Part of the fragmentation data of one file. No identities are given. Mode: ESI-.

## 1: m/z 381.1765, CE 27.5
n;MZ;Intensity
1;59.0125;1000
2;71.0126;24

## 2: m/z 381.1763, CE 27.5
n;MZ;Intensity
1;55.0174;38
2;57.0331;30
3;59.0125;448
4;71.0125;397
5;72.9918;26
6;73.0282;180
7;83.0126;155
8;85.0282;220
9;87.0076;28
10;89.0232;47
11;95.0126;24
12;99.0074;81
13;101.0232;488
14;113.0234;128
15;125.0235;28
16;159.0286;32
17;161.0444;158
18;177.0184;23
19;191.0555;60
20;235.1182;1000
21;236.1217;42
22;381.1763;237

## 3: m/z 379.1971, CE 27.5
n;MZ;Intensity
1;59.0125;1000
2;71.0126;20
3;113.0236;21
4;247.0975;24

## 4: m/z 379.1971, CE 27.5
n;MZ;Intensity
1;59.0125;1000

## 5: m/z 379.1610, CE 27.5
n;MZ;Intensity
1;57.0332;24
2;58.0046;30
3;59.0125;1000
4;71.0125;524
5;72.9919;29
6;73.0282;148
7;83.0125;34
8;85.0281;88
9;87.0076;34
10;89.0232;792
11;99.0076;171
12;101.0232;354
13;113.0233;130
14;119.0342;145
15;125.0232;51
16;131.0339;135
17;149.0447;365
18;161.0447;41
19;179.0553;76
20;191.0556;123
21;247.1187;59
22;379.1609;265

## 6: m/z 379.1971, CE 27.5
n;MZ;Intensity
1;59.0125;1000
2;71.0126;20
3;113.0236;21
4;247.0975;24

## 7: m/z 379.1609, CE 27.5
n;MZ;Intensity
1;59.0125;1000
2;71.0124;28
3;73.0281;25
4;96.9589;51
5;101.0232;24
6;135.0441;202
7;179.0341;33
8;341.0864;31

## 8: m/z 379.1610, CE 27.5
n;MZ;Intensity
1;59.0125;1000
2;71.0123;23
3;73.0280;43
4;101.0231;31
5;135.0441;174

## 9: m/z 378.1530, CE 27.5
n;MZ;Intensity
1;59.0124;142
2;61.9870;1000
3;71.0124;57
4;96.9581;20
5;101.9795;64
6;192.1142;49
7;205.1224;28
8;217.0033;29
9;219.9775;37
10;220.1461;340
11;221.1539;591
12;222.1573;55
13;236.1048;466
14;237.1088;34
15;275.1650;54
16;293.1752;136
17;305.1252;42
18;360.1415;62
19;378.1530;450

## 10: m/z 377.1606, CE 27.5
n;MZ;Intensity
1;59.0125;154
2;71.0125;93
3;85.0281;46
4;101.0229;47
5;109.0284;120
6;124.0154;65
7;125.0234;115
8;137.0234;1000
9;138.0315;189
10;151.0388;112
11;163.0391;70
12;165.0548;55
13;173.1175;155
14;177.0547;53
15;181.0498;290
16;195.0654;166
17;317.1609;190
18;331.1189;73
19;335.1707;173
20;362.1370;487
21;363.1422;46
22;377.1585;921

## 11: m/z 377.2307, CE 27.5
n;MZ;Intensity
1;59.0119;228
2;69.9250;28
3;171.1017;337
4;249.2212;20
5;277.2172;409
6;278.2210;45
7;295.2277;1000
8;296.2314;89
9;317.2096;307
10;318.2128;35
11;335.2071;23
12;361.2001;54
13;377.2273;254

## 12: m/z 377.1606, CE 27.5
n;MZ;Intensity
1;59.0125;154
2;71.0125;93
3;85.0281;46
4;101.0229;47
5;109.0284;120
6;124.0154;65
7;125.0234;115
8;137.0234;1000
9;138.0315;189
10;151.0388;112
11;163.0391;70
12;165.0548;55
13;173.1175;155
14;177.0547;53
15;181.0498;290
16;195.0654;166
17;317.1609;190
18;331.1189;73
19;335.1707;173
20;362.1370;487
21;363.1422;46
22;377.1585;921

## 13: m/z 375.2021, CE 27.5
n;MZ;Intensity
1;58.0046;21
2;59.0125;497
3;71.0125;237
4;72.9919;13
5;73.0281;13
6;83.0128;14
7;85.0281;59
8;89.0231;172
9;95.0128;16
10;101.0231;140
11;113.0232;80
12;119.0339;66
13;195.1381;73
14;196.1429;11
15;213.1486;30
16;375.2021;1000

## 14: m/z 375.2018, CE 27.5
n;MZ;Intensity
1;59.0125;1000
2;71.0125;39
3;85.0282;22
4;101.0232;29
5;333.1920;29

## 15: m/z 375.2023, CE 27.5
n;MZ;Intensity
1;59.0125;1000
2;71.0126;28
3;161.0444;25

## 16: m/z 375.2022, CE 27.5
n;MZ;Intensity
1;59.0125;1000
2;71.0126;20
3;161.0446;21
4;217.0018;40

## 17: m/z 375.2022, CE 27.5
n;MZ;Intensity
1;59.0125;1000
2;71.0126;22
3;89.0232;35
4;174.9915;39
5;217.0025;149
6;225.0561;20

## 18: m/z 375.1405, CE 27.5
n;MZ;Intensity
1;70.0285;61
2;70.9817;37
3;72.0077;205
4;82.0286;57
5;96.0080;64
6;96.0443;110
7;98.0235;93
8;99.0077;51
9;100.0392;80
10;115.0503;63
11;124.0758;46
12;143.0450;153
13;144.0292;453
14;150.0549;62
15;161.0559;106
16;167.0813;60
17;179.0815;38
18;197.0924;48
19;241.0825;221
20;259.0933;1000
21;357.1311;55
22;375.1403;110

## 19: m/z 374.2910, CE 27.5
n;MZ;Intensity
1;59.0125;1000
2;174.9915;163
3;201.0246;38
4;210.9002;27
5;217.0024;588

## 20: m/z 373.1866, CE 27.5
n;MZ;Intensity
1;59.0125;1000
2;71.0125;39
3;89.0230;25
4;101.0231;22

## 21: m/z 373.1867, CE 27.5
n;MZ;Intensity
1;59.0125;1000
2;71.0125;54
3;73.0282;43
4;89.0232;31
5;101.0232;36
6;113.0232;28

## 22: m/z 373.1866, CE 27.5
n;MZ;Intensity
1;59.0125;1000
2;71.0125;129
3;73.0281;51
4;81.0698;21
5;85.0282;42
6;85.9995;20
7;87.0075;20
8;89.0231;64
9;101.0232;92
10;113.0233;55
11;119.0339;30
12;159.0652;36
13;161.0445;52

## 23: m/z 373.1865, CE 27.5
n;MZ;Intensity
1;59.0125;1000
2;71.0125;84
3;73.0282;72
4;85.0281;20
5;89.0231;38
6;101.0232;41
7;113.0232;32

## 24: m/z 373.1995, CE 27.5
n;MZ;Intensity
1;59.0125;164
2;93.0333;20
3;115.9194;25
4;165.1275;232
5;174.9326;29
6;244.1082;43
7;247.2066;120
8;273.1866;59
9;291.1965;1000
10;292.2002;105
11;313.1782;127
12;373.1996;118

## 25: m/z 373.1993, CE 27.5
n;MZ;Intensity
1;59.0125;259
2;70.0889;28
3;97.0645;20
4;115.9197;32
5;121.1012;182
6;125.0960;76
7;185.1173;134
8;197.1177;34
9;207.0994;38
10;245.1905;83
11;291.1965;642
12;292.1996;67
13;313.1783;1000
14;314.1821;84

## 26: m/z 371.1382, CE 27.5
n;MZ;Intensity
1;59.0125;345
2;90.9702;38
3;96.9589;24
4;132.9809;81
5;174.9915;247
6;183.1383;32
7;191.0344;27
8;195.1383;41
9;213.1484;48
10;243.0551;21
11;269.1063;21
12;297.1019;127
13;299.1173;254
14;309.1015;24
15;311.1174;1000
16;312.1209;89
17;343.1068;49
18;355.1069;38

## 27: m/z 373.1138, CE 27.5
n;MZ;Intensity
1;59.0125;68
2;70.0702;23
3;71.0124;35
4;73.0281;31
5;81.0333;60
6;83.0126;42
7;101.0232;24
8;123.0440;348
9;125.0233;192
10;149.0234;33
11;151.0028;35
12;151.0389;45
13;167.0340;1000
14;168.0375;39
15;191.0343;20
16;193.0495;88
17;211.0606;106
18;329.0875;21
19;373.1125;28

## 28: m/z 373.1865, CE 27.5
n;MZ;Intensity
1;59.0125;1000
2;71.0126;51
3;73.0282;28
4;89.0231;25
5;101.0232;32
6;113.0231;22

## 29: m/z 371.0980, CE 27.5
n;MZ;Intensity
1;59.0125;50
2;91.0177;336
3;135.0077;363
4;167.0340;1000
5;168.0374;41

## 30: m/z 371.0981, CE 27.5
n;MZ;Intensity
1;93.0333;21
2;109.0285;21
3;123.0442;35
4;135.0441;1000
5;136.0473;47
6;153.0547;22
7;173.0446;101
8;179.0340;46
9;191.0554;119
10;197.0447;57
11;353.0887;43
12;371.0973;111

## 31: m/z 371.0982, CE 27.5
n;MZ;Intensity
1;59.0125;425
2;71.0125;113
3;81.0333;80
4;83.0490;81
5;85.0282;46
6;89.0230;82
7;123.0441;332
8;125.0237;77
9;135.0440;158
10;137.0235;45
11;149.0446;151
12;163.0388;89
13;165.0182;54
14;167.0341;1000
15;168.0372;46
16;173.0446;85
17;179.0338;40
18;180.0419;47
19;191.0341;175
20;191.0548;49
21;209.0446;78
22;239.0553;97

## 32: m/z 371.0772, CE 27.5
n;MZ;Intensity
1;59.0125;46
2;121.0284;1000
3;122.0318;38
4;179.0341;102
5;371.0771;133

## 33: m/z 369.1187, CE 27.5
n;MZ;Intensity
1;79.0540;44
2;105.0334;66
3;121.0648;47
4;123.0441;190
5;149.0234;119
6;165.0548;1000
7;166.0581;50

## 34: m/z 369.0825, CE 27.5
n;MZ;Intensity
1;59.0125;32
2;67.0176;43
3;71.0124;38
4;85.0282;71
5;93.0333;231
6;105.0334;24
7;107.0491;26
8;109.0283;23
9;111.0440;43
10;123.0441;220
11;133.0285;184
12;134.0370;22
13;137.0235;35
14;151.0391;285
15;155.0340;42
16;173.0446;1000
17;174.0478;36
18;177.0184;152
19;191.0553;509
20;192.0589;32
21;195.0291;310
22;369.0814;84

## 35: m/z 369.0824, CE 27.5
n;MZ;Intensity
1;71.0124;26
2;71.0619;26
3;85.0281;118
4;87.0076;37
5;93.0333;124
6;95.0490;36
7;105.0334;75
8;107.0490;35
9;111.0440;42
10;122.0364;31
11;123.0441;594
12;125.0231;25
13;133.0284;575
14;137.0237;28
15;149.0235;26
16;151.0392;264
17;173.0446;259
18;177.0185;127
19;191.0554;1000
20;192.0586;59
21;195.0292;622
22;369.0822;90

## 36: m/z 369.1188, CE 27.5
n;MZ;Intensity
1;79.0540;38
2;105.0334;54
3;121.0648;41
4;123.0441;161
5;149.0234;108
6;165.0548;1000
7;166.0581;43

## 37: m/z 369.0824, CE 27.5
n;MZ;Intensity
1;59.0124;41
2;67.0176;32
3;71.0125;35
4;85.0282;96
5;87.0076;72
6;93.0334;252
7;107.0490;24
8;109.0283;33
9;111.0441;43
10;123.0441;274
11;127.0391;24
12;133.0286;110
13;147.0444;47
14;151.0392;93
15;155.0338;21
16;173.0447;322
17;177.0187;89
18;191.0555;1000
19;192.0595;36
20;195.0293;146
21;369.0822;174

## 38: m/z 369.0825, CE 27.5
n;MZ;Intensity
1;67.0175;36
2;71.0127;21
3;85.0283;95
4;87.0075;72
5;93.0334;265
6;111.0443;46
7;123.0443;261
8;127.0389;23
9;133.0285;121
10;151.0393;34
11;173.0447;349
12;174.0479;21
13;177.0185;101
14;191.0554;1000
15;192.0585;61
16;195.0291;180
17;215.0560;22
18;351.0713;48
19;369.0822;302

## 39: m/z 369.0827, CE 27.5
n;MZ;Intensity
1;59.0125;25
2;67.0176;60
3;71.0125;33
4;85.0282;113
5;87.0074;113
6;93.0334;396
7;105.0333;28
8;109.0283;37
9;111.0440;61
10;122.0366;29
11;123.0442;325
12;133.0286;244
13;149.0231;23
14;151.0392;67
15;155.0333;25
16;173.0447;331
17;177.0186;95
18;191.0554;1000
19;192.0587;78
20;195.0292;180
21;351.0720;37
22;369.0821;194

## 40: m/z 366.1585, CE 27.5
n;MZ;Intensity
1;59.0125;1000
2;91.0388;38
3;121.0286;27
4;164.9399;29
5;192.9575;93
6;195.1384;22
7;208.9296;52
8;217.0022;32
9;223.1326;20
10;275.2015;46
11;293.2123;299

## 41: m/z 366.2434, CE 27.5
n;MZ;Intensity
1;59.0125;34
2;106.0646;10
3;120.0443;12
4;130.0653;11
5;132.0444;18
6;146.0604;40
7;148.0758;493
8;149.0792;20
9;192.9576;12
10;305.2121;15
11;366.2434;1000

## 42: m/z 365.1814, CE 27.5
n;MZ;Intensity
1;59.0125;1000

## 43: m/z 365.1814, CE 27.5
n;MZ;Intensity
1;59.0125;1000

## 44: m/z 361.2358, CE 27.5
n;MZ;Intensity
1;59.0125;189
2;279.2329;1000
3;280.2359;97
4;361.2357;173

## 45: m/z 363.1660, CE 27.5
n;MZ;Intensity
1;59.0125;1000

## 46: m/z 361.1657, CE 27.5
n;MZ;Intensity
1;59.0125;129
2;71.0125;64
3;85.0281;27
4;93.0334;49
5;101.0232;48
6;109.0283;93
7;121.0284;327
8;122.0364;204
9;123.0445;43
10;124.0156;34
11;135.0441;37
12;137.0233;59
13;147.0442;133
14;154.0263;37
15;161.0596;43
16;165.0547;429
17;179.0705;150
18;199.1332;43
19;209.1176;42
20;315.1235;44
21;346.1416;126
22;361.1631;1000

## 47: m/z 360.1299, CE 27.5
n;MZ;Intensity
1;59.0125;109
2;93.0335;52
3;109.0284;23
4;121.0284;62
5;122.0361;27
6;123.0314;48
7;138.0550;1000
8;139.0587;33
9;146.0366;28
10;147.0443;29
11;161.0232;31
12;161.0601;31
13;164.0473;23
14;165.0545;62
15;173.0448;53
16;179.0706;61
17;191.0554;50
18;300.1086;20
19;313.1454;35

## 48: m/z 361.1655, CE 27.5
n;MZ;Intensity
1;93.0333;46
2;109.0285;180
3;121.0284;516
4;122.0364;378
5;123.0444;79
6;135.0442;66
7;136.0522;71
8;137.0235;68
9;147.0442;250
10;160.0524;46
11;161.0598;221
12;162.0678;107
13;165.0548;658
14;166.0583;47
15;175.0759;70
16;179.0705;208
17;298.1200;113
18;313.1444;231
19;315.1242;59
20;343.1546;57
21;346.1419;137
22;361.1656;1000

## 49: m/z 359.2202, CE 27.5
n;MZ;Intensity
1;59.0125;246
2;277.2171;1000
3;278.2208;90
4;359.2204;184

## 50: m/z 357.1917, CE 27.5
n;MZ;Intensity
1;59.0125;1000
2;71.0125;58
3;85.0283;29
4;101.0231;32
5;161.0447;33
6;315.1816;42

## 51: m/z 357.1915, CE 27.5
n;MZ;Intensity
1;59.0125;1000
2;71.0126;49
3;85.0281;28
4;101.0233;29
5;161.0447;27

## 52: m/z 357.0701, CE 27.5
n;MZ;Intensity
1;59.0122;42
2;70.0193;113
3;70.0285;49
4;72.0078;129
5;75.0074;58
6;78.9577;187
7;82.0285;57
8;86.0235;113
9;96.0079;59
10;96.0442;85
11;96.9589;64
12;96.9683;248
13;97.0281;42
14;98.0235;78
15;124.0756;43
16;144.0293;244
17;167.0814;47
18;170.0452;70
19;197.0920;57
20;241.0823;276
21;259.0933;1000
22;260.0970;56

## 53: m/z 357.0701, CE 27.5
n;MZ;Intensity
1;59.0124;70
2;72.0078;329
3;78.9578;400
4;96.0443;104
5;96.9587;414
6;96.9683;502
7;98.0234;113
8;112.9843;76
9;116.0341;73
10;143.0451;100
11;144.0291;473
12;150.0555;101
13;167.0820;94
14;241.0832;213
15;259.0932;1000

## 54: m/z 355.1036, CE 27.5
n;MZ;Intensity
1;59.0125;122
2;71.0125;78
3;89.0230;46
4;101.0233;40
5;132.0206;150
6;134.0362;189
7;149.0234;115
8;149.0599;60
9;151.0390;55
10;160.0157;770
11;164.0468;74
12;175.0392;1000
13;176.0438;57
14;191.0550;42
15;191.0708;34
16;193.0496;278
17;217.0504;54
18;223.0608;114
19;235.0604;57
20;265.0717;31
21;295.0822;56
22;355.1032;49

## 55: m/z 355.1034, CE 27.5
n;MZ;Intensity
1;121.0284;171
2;132.0207;21
3;147.0441;66
4;149.0234;1000
5;150.0271;35
6;164.0470;616
7;165.0504;23
8;179.0703;35
9;223.0606;766
10;224.0643;40

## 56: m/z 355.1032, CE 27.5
n;MZ;Intensity
1;121.0284;182
2;132.0206;20
3;147.0440;57
4;149.0234;1000
5;149.0438;45
6;150.0267;38
7;164.0469;554
8;165.0501;28
9;179.0705;28
10;223.0606;633
11;224.0635;31

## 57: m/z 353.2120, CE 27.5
n;MZ;Intensity
1;96.9588;22
2;163.1119;1000
3;164.1152;58
4;177.0912;746
5;178.0948;48
6;191.0553;44
7;353.2119;996

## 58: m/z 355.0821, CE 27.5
n;MZ;Intensity
1;59.0124;40
2;119.0492;195
3;121.0284;873
4;122.0317;39
5;162.0314;29
6;163.0392;103
7;181.0652;39
8;311.0924;1000
9;312.0948;93
10;355.0823;418

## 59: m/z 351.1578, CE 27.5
n;MZ;Intensity
1;59.0125;1000
2;71.0124;47
3;73.0282;47
4;85.0285;48
5;87.0439;73
6;93.0332;115
7;96.9589;43
8;97.0641;41
9;105.0334;86
10;132.0214;37
11;133.0283;474
12;135.0438;109
13;150.0311;51
14;173.0447;226
15;177.0184;298
16;181.1186;44
17;190.0760;39
18;191.0553;132
19;197.1462;41
20;208.9287;48
21;209.1542;67
22;215.0569;48

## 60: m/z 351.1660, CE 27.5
n;MZ;Intensity
1;59.0125;1000
2;133.0287;21

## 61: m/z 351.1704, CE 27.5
n;MZ;Intensity
1;59.0124;66
2;93.0333;11
3;121.1014;81
4;133.0285;24
5;167.9390;11
6;171.1016;196
7;172.1057;9
8;173.0449;12
9;177.0183;13
10;231.2107;13
11;275.2013;171
12;276.2064;13
13;293.2122;137
14;351.1704;1000

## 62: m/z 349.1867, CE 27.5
n;MZ;Intensity
1;57.0331;34
2;58.0046;37
3;59.0125;966
4;71.0125;1000
5;71.0677;28
6;72.9917;63
7;73.0281;94
8;83.0125;56
9;85.0282;240
10;87.0076;41
11;89.0231;751
12;95.0128;65
13;99.0076;43
14;101.0232;546
15;113.0233;334
16;119.0338;299
17;131.0341;38
18;143.0343;59
19;161.0446;197
20;179.0552;98
21;187.1334;122
22;349.1868;374

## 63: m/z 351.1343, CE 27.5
n;MZ;Intensity
1;59.0125;61
2;71.0126;103
3;74.9605;60
4;96.9587;26
5;128.9716;40
6;133.0286;52
7;177.0188;22
8;177.0914;45
9;192.1146;81
10;192.9581;40
11;205.1228;31
12;220.1463;599
13;221.1541;1000
14;222.1577;66
15;236.1049;872
16;237.1091;63
17;275.1650;46
18;278.1061;59
19;279.1130;26
20;293.1758;199
21;333.1238;60
22;351.1346;594

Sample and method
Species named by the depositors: Hemerocallis fulva
MS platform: Q Exactive
Dataset: Reference metabolome of Hemerocallis fulva, several tissues, redundant spectra removed
